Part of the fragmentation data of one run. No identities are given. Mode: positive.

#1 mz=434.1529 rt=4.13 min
{"peakList": [[434.1508, 11], [432.3503, 28], [432.3095, 9], [432.2291, 26], [431.3492, 25], [431.2997, 15], [418.1555, 11], [378.0832, 8], [336.3153, 11], [310.2690, 29], [309.2628, 100], [265.1660, 9], [185.1035, 8], [167.9636, 30], [159.0468, 10], [123.0432, 8], [120.0520, 8], [119.0470, 45]]}

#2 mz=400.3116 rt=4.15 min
{"peakList": [[297.2684, 5], [285.2798, 21], [284.2764, 87], [143.0511, 5], [129.0342, 4], [119.0470, 5], [118.0837, 12], [117.0316, 10], [116.0674, 5], [93.0300, 4], [91.0483, 5], [90.0472, 100], [72.0327, 7]]}

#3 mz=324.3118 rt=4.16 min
{"peakList": [[324.3111, 15], [284.2770, 12], [243.2294, 14], [242.2264, 100], [102.0497, 5]]}

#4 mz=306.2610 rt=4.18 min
{"peakList": [[304.1935, 11], [268.2807, 12], [212.1787, 7], [198.1614, 10], [184.1415, 13], [170.1235, 19], [167.9637, 51], [156.1071, 24], [142.0880, 30], [128.0702, 47], [114.0522, 50], [100.0342, 13], [97.0602, 8], [95.0445, 8], [83.0388, 8], [81.0239, 9], [71.9960, 100], [69.0213, 10]]}

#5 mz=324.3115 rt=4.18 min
{"peakList": [[324.3118, 14], [243.2297, 16], [242.2264, 100]]}

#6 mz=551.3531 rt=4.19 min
{"peakList": [[551.3526, 100], [549.4478, 11], [549.3708, 39], [548.4755, 10], [548.4133, 10], [491.3673, 9], [489.3484, 10], [386.2637, 18], [311.2978, 11], [310.2950, 58], [297.2130, 11], [284.2750, 19], [269.0813, 12], [153.0600, 10], [149.1007, 11], [123.0420, 18], [119.0487, 11], [105.9919, 23]]}

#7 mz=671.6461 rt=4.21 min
{"peakList": [[365.2754, 6], [363.3328, 15], [362.3297, 51], [311.2984, 22], [310.2947, 100]]}

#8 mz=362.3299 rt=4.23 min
{"peakList": [[362.3300, 100], [360.2327, 77], [245.2046, 13], [182.1281, 13], [147.0888, 13], [137.0967, 17], [135.0821, 15], [133.0661, 26], [125.0582, 15], [123.0799, 27], [121.0618, 18], [114.0520, 21], [111.0400, 16], [100.0692, 23], [100.0337, 23], [95.0412, 23], [83.0395, 39], [81.0247, 19]]}

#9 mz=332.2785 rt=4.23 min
{"peakList": [[332.2802, 100], [330.2060, 20], [289.2364, 4], [252.2124, 8], [202.0981, 4], [145.0676, 5], [105.0312, 5], [105.0025, 8], [95.0249, 6], [94.0218, 83], [92.0131, 3]]}

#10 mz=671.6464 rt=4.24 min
{"peakList": [[669.9481, 12], [669.4481, 14], [365.2755, 18], [363.3330, 17], [362.3305, 62], [360.3145, 5], [311.2988, 23], [310.2950, 100]]}

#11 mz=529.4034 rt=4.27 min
{"peakList": [[529.4067, 100], [527.4006, 28], [527.2424, 3], [394.0854, 3], [310.2964, 7], [298.2932, 4], [282.1684, 3], [254.0900, 3], [253.0829, 8], [251.1091, 3], [237.0854, 3], [218.1304, 4], [209.0522, 3], [165.1322, 3], [163.0520, 3], [159.0844, 3], [137.0952, 3], [123.0029, 7]]}

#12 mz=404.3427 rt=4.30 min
{"peakList": [[404.3424, 100], [334.2972, 35], [149.0994, 23], [147.0833, 25], [135.0813, 27], [133.0652, 34], [121.0635, 36], [119.0469, 34], [109.0604, 27], [107.0450, 38], [105.0285, 30], [95.0424, 50], [93.0268, 30], [91.0100, 20], [90.0477, 53], [81.0240, 31], [72.0326, 21], [71.0006, 33]]}

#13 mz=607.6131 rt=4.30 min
{"peakList": [[605.4321, 11], [311.2967, 24], [310.2952, 100], [299.2960, 11], [298.2942, 73]]}

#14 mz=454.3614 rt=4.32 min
{"peakList": [[454.3620, 100], [384.3178, 28], [338.3290, 27], [257.1722, 20], [256.2435, 20], [157.0687, 30], [155.0515, 26], [145.0662, 34], [143.0516, 86], [141.0359, 27], [131.0495, 44], [129.0330, 44], [117.0308, 49], [105.0291, 38], [95.0426, 33], [91.0099, 34], [90.0476, 29], [71.0003, 21]]}

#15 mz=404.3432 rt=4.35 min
{"peakList": [[404.3424, 100], [334.2963, 37], [238.1492, 27], [236.1329, 29], [149.0986, 28], [135.0824, 38], [133.0654, 31], [121.0634, 38], [109.0599, 26], [107.0448, 31], [95.0427, 51], [93.0266, 30], [91.0113, 22], [90.0471, 76], [86.0511, 21], [81.0233, 34], [72.0326, 39], [71.0010, 30]]}

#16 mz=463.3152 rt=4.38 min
{"peakList": [[364.3484, 5], [329.1807, 6], [328.1860, 21], [327.1825, 100], [158.9768, 7], [108.9855, 14]]}

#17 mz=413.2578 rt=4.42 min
{"peakList": [[411.3374, 100], [411.2762, 7], [410.3690, 9], [410.3274, 6], [281.0850, 5], [250.1502, 8], [249.1445, 7], [248.1314, 5], [245.1723, 4], [235.1263, 19], [228.2446, 5], [209.0511, 7], [200.2125, 5], [175.0248, 5], [162.0966, 7], [123.0050, 6], [81.0243, 4]]}

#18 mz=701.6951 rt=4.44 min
{"peakList": [[365.3496, 27], [364.3459, 100], [338.3283, 12]]}

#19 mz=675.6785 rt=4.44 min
{"peakList": [[365.3485, 18], [364.3462, 71], [338.3286, 9], [313.3145, 23], [312.3108, 100], [310.2950, 11]]}

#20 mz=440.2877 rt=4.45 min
{"peakList": [[440.2878, 100], [438.4969, 9], [438.4059, 1], [365.3492, 2], [364.3464, 3], [363.2380, 5], [362.2357, 14], [360.2085, 1], [359.2085, 7], [358.2043, 21], [282.1497, 1], [281.1556, 5], [280.1522, 35], [167.9637, 2], [119.0468, 3]]}

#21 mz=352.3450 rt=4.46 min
{"peakList": [[352.3452, 20], [271.2639, 20], [270.2603, 100]]}

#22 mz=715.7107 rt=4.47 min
{"peakList": [[365.3492, 25], [364.3458, 100], [353.3492, 21], [352.3451, 87], [270.2602, 10]]}

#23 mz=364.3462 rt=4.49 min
{"peakList": [[364.3458, 100], [362.2709, 9], [362.2375, 7], [282.2616, 26], [247.2194, 11], [212.1734, 6], [199.9365, 8], [153.0955, 7], [149.0997, 6], [135.0789, 12], [128.0699, 6], [114.0531, 7], [111.0756, 7], [107.0448, 10], [100.0343, 11], [97.0588, 7], [83.0397, 17], [81.0252, 9]]}

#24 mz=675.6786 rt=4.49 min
{"peakList": [[365.3501, 20], [364.3461, 62], [313.3148, 21], [312.3116, 100]]}

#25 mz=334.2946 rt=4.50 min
{"peakList": [[334.2923, 19], [332.2263, 16], [256.2448, 4], [254.1242, 4], [169.9587, 16], [168.9662, 11], [167.9631, 100], [134.9810, 5]]}

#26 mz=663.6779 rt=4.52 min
{"peakList": [[353.3485, 15], [352.3454, 57], [313.3145, 23], [312.3108, 100], [270.2599, 9]]}

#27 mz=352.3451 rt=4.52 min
{"peakList": [[352.3455, 18], [271.2641, 20], [270.2607, 100], [199.9397, 6]]}

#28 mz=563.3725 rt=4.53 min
{"peakList": [[563.3734, 13], [429.2422, 6], [428.2447, 24], [427.2413, 100], [259.0412, 16]]}

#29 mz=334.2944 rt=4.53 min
{"peakList": [[332.2254, 11], [256.2441, 5], [169.9603, 11], [168.9649, 13], [167.9636, 100]]}

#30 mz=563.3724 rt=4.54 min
{"peakList": [[563.3723, 11], [429.2415, 6], [428.2442, 24], [427.2411, 100], [259.0408, 16]]}

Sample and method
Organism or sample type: Pseudo-nitzschia multistriata
Acquired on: impact HD
Extract: methanol; C18 solid phase extraction
Material: culture supernatant (exometabolome)
Project: Pseudo-nitzschia multistriata
MassIVE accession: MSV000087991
